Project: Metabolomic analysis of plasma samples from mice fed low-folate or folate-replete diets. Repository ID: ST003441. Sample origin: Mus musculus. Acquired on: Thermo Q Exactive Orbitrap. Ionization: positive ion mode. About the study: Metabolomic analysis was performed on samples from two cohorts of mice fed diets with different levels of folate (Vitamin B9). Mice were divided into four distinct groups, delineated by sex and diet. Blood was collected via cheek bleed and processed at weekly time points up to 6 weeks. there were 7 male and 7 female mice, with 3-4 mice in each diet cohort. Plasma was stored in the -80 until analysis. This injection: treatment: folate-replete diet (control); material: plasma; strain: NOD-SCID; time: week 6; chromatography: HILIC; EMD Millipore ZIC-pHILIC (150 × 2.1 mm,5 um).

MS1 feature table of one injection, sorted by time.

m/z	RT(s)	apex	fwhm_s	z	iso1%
568.784	1101	1.4e5	19	-	-
138.919	1101	1.1e5	29	-	-
332.953	1101	8.9e4	7	-	-
398.925	1101	8.3e4	11	-	-
241.962	1101	7.4e4	10	-	-
290.884	1102	7.2e5	42	-	-
226.989	1102	8.0e4	13	-	-
141.110	1102	6.7e4	21	-	-
356.856	1103	4.3e5	41	-	-
184.920	1103	3.6e5	24	-	-
462.820	1103	2.2e5	35	-	-
502.813	1103	1.4e5	32	-	-
282.955	1103	9.5e4	12	-	-
130.952	1103	9.0e4	13	-	-
292.882	1103	8.9e4	30	-	-
136.998	1103	8.5e4	12	-	-
273.909	1103	7.5e4	13	-	-
674.747	1103	6.9e4	18	-	-
252.055	1103	6.9e4	34	-	-
78.956	1104	8.6e5	17	-	-
266.866	1104	4.5e5	33	-	-
478.794	1104	1.9e5	28	-	-
97.006	1104	1.3e5	15	-	-
89.068	1104	8.6e4	21	-	-
298.929	1104	8.5e4	17	-	-
276.908	1104	7.7e4	15	-	-
80.954	1104	6.9e4	18	-	-
218.103	1105	2.1e5	32	-	-
518.787	1105	1.1e5	29	-	-
127.953	1105	1.0e5	15	-	-
229.120	1105	8.9e4	21	-	-
268.864	1105	7.9e4	27	-	-
198.923	1107	4.6e5	21	-	-
421.173	1107	2.9e5	46	-	-
259.130	1107	8.3e4	30	-	-
200.894	1108	2.5e5	18	-	-
210.089	1108	1.1e5	27	-	-
584.758	1108	1.1e5	29	-	-
600.732	1108	8.4e4	24	-	-
324.830	1108	7.1e4	19	-	-
243.981	1109	1.1e6	21	1	7
224.913	1109	2.1e5	28	-	-
96.928	1109	2.0e5	16	-	-
216.868	1109	1.2e5	16	-	-
534.761	1109	9.3e4	22	-	-
358.854	1109	6.8e4	28	-	-
306.858	1110	5.1e5	28	-	-
178.873	1110	4.8e5	15	-	-
282.839	1110	3.7e5	22	-	-
428.796	1110	1.8e5	22	-	-
298.813	1110	1.8e5	15	-	-
494.768	1110	1.8e5	22	-	-
444.770	1110	9.3e4	18	-	-
308.856	1110	9.3e4	27	-	-
160.967	1110	8.3e4	49	-	-
143.927	1110	8.1e4	12	-	-
390.801	1110	8.0e4	16	-	-
422.176	1110	7.9e4	43	-	-
288.007	1110	7.7e4	19	-	-
232.040	1111	7.8e4	30	-	-
374.828	1111	6.8e4	26	-	-
322.832	1113	3.4e5	22	-	-
338.806	1113	1.4e5	16	-	-
510.742	1113	1.2e5	19	-	-
429.240	1113	8.8e4	34	-	-
388.803	1114	2.4e5	22	-	-
404.777	1114	1.3e5	18	-	-
372.829	1115	3.4e5	28	-	-
412.822	1115	2.4e5	30	-	-
332.162	1115	9.2e4	35	-	-
266.152	1115	7.7e4	34	-	-
277.095	1116	8.5e4	30	-	-
284.837	1116	7.9e4	19	-	-
212.175	1118	7.3e4	23	-	-
151.112	1130	6.8e4	105	-	-
331.002	1132	7.4e4	112	-	-
126.103	1133	1.9e5	284	-	-
209.069	1133	8.8e4	84	-	-
462.146	1133	7.0e4	108	-	-
193.134	1135	1.1e5	91	-	-
138.055	1135	9.0e4	107	-	-
199.181	1136	1.0e5	119	-	-
235.913	1137	1.2e5	108	-	-
218.896	1137	7.3e4	73	-	-
234.918	1138	4.5e5	52	-	-
172.153	1141	8.5e4	111	-	-
233.915	1146	1.3e5	109	-	-
185.127	1148	7.5e4	79	-	-
175.090	1150	8.7e4	112	-	-
226.937	1150	6.7e4	72	-	-
119.090	1152	7.5e4	106	-	-
112.087	1153	6.8e5	99	-	-
154.044	1153	1.1e5	113	-	-
212.015	1153	1.1e5	24	-	-
378.874	1153	8.2e4	56	-	-
175.119	1154	3.6e5	83	-	-
168.138	1154	1.7e5	115	-	-
109.101	1154	1.5e5	108	-	-
173.154	1154	1.1e5	115	-	-
166.975	1154	9.5e4	71	-	-
123.964	1154	8.9e4	112	-	-
195.123	1154	6.9e4	102	-	-
313.175	1155	1.1e5	90	-	-
422.866	1159	7.5e4	60	-	-
212.103	1160	2.6e5	54	-	-
186.944	1160	1.5e5	69	-	-
673.229	1160	1.1e5	83	-	-
164.930	1164	8.8e4	66	-	-
257.149	1167	1.2e5	88	-	-
150.027	1167	1.2e5	115	-	-
124.087	1169	5.5e5	41	-	-
212.178	1169	1.3e5	72	-	-
212.016	1169	1.0e5	32	-	-
125.107	1169	8.4e4	105	-	-
276.196	1170	3.0e5	113	-	-
212.109	1171	1.2e5	82	-	-
212.085	1172	3.2e5	86	-	-
268.893	1175	7.3e4	72	-	-
173.117	1176	1.1e5	97	-	-
139.050	1176	1.0e5	109	-	-
205.086	1176	9.0e4	111	-	-
304.899	1176	7.1e4	57	-	-
214.099	1177	3.1e5	83	-	-
279.159	1177	2.0e5	126	-	-
296.926	1178	1.6e5	63	-	-
170.118	1178	6.9e4	103	-	-
212.081	1181	1.1e5	24	-	-
193.095	1182	1.9e5	50	-	-
239.139	1183	4.4e5	85	1	17
405.199	1183	3.2e5	66	-	-
174.001	1183	1.0e5	45	-	-
136.076	1183	7.9e4	108	-	-
156.077	1185	2.4e5	79	-	-
144.066	1185	1.0e5	80	-	-
168.069	1186	3.9e5	26	-	-
136.950	1186	7.6e4	49	-	-
365.207	1187	1.6e5	84	-	-
120.024	1187	1.1e5	65	-	-
274.932	1187	8.9e4	55	-	-
109.076	1187	6.7e4	106	-	-
90.091	1188	3.9e5	128	-	-
383.217	1188	2.6e5	89	-	-
215.094	1188	1.5e5	78	-	-
128.071	1188	9.2e4	109	-	-
173.137	1188	7.8e4	106	-	-
142.086	1188	7.0e4	90	-	-
152.047	1189	3.1e5	114	-	-
194.118	1189	2.2e5	101	-	-
123.040	1189	2.0e5	77	-	-
212.175	1189	1.3e5	52	-	-
186.124	1189	1.3e5	114	-	-
290.269	1189	1.2e5	117	-	-
228.196	1191	2.2e5	108	-	-
202.180	1191	2.0e5	293	-	-
162.929	1191	1.1e5	57	-	-
116.071	1192	1.1e5	91	-	-
311.945	1192	1.1e5	39	-	-
74.096	1192	9.5e4	108	-	-
217.107	1192	8.5e4	106	-	-
164.067	1192	7.6e4	88	-	-
396.915	1192	6.9e4	43	-	-
88.076	1193	7.1e5	291	-	-
112.087	1193	6.2e5	18	-	-
104.071	1193	3.2e5	77	-	-
213.094	1193	2.0e5	88	-	-
162.076	1193	9.8e4	113	-	-
95.060	1194	9.6e5	124	-	-
202.922	1194	1.5e5	71	-	-
212.012	1194	1.3e5	88	-	-
261.121	1194	1.2e5	52	-	-
119.040	1194	1.1e5	66	-	-
256.984	1194	8.2e4	55	-	-
165.088	1194	7.9e4	75	-	-
172.133	1195	7.2e5	109	-	-
194.085	1195	3.3e5	82	1	11
155.107	1195	2.4e5	111	-	-
198.001	1195	1.6e5	51	-	-
438.841	1195	1.3e5	50	-	-
375.937	1195	1.1e5	44	-	-
218.949	1195	8.8e4	18	-	-
212.127	1195	7.2e4	89	-	-
143.040	1197	2.7e5	80	-	-
274.944	1197	1.6e5	49	-	-
233.968	1198	1.6e5	38	-	-
382.876	1198	6.8e4	45	-	-
445.164	1199	3.4e5	49	-	-
197.017	1199	1.2e5	52	-	-
297.960	1199	1.2e5	50	-	-
378.900	1199	1.1e5	38	-	-
1035.983	1621	7.5e4	1	-	-
1097.600	1633	8.2e4	3	-	-
1076.605	1633	7.5e4	2	-	-
1064.445	1634	8.0e4	2	-	-
1098.845	1635	8.1e4	2	-	-
1089.405	1636	8.4e4	2	-	-
1063.011	1637	8.4e4	1	-	-
1092.163	1637	7.5e4	2	1	28
1091.072	1637	7.9e4	2	-	-
1085.641	1638	7.9e4	3	-	-
1091.541	1638	6.7e4	3	-	-
